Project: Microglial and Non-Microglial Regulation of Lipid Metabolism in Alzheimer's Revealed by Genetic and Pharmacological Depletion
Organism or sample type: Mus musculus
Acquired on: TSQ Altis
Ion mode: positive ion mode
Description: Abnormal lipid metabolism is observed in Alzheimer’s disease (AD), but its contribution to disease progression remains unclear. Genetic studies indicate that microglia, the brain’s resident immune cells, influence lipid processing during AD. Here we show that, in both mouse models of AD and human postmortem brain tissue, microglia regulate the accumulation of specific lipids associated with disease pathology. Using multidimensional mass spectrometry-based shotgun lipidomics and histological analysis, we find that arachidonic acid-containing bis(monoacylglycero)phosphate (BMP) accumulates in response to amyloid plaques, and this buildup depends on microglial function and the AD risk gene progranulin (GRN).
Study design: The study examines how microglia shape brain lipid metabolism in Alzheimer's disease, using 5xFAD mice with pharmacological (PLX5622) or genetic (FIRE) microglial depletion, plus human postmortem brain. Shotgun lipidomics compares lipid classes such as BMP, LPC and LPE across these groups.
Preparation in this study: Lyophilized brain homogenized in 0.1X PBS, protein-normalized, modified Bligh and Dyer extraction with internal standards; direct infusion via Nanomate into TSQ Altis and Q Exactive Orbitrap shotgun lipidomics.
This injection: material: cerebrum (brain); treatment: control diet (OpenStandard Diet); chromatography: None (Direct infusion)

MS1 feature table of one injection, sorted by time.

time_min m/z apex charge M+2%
0.09 770.8 1.0e5 - -
0.10 732.8 1.4e5 - -
0.12 773.2 1.2e5 - -
0.14 596.0 1.5e5 - -
0.14 663.8 1.2e5 - -
0.14 689.8 7.0e4 - -
0.15 697.8 1.2e5 - -
0.16 670.1 2.1e5 - -
0.17 728.2 1.8e5 - -
0.17 848.2 1.3e5 - -
0.19 815.5 1.4e6 - -
0.19 814.3 1.2e6 - -
0.19 837.8 1.7e5 - -
0.19 656.7 1.2e5 - -
0.20 714.0 1.6e5 - -
0.20 690.7 1.3e5 - -
0.20 724.8 1.0e5 - -
0.23 725.8 9.7e4 - -
0.28 522.3 2.0e6 - -
0.28 521.2 8.4e5 - -
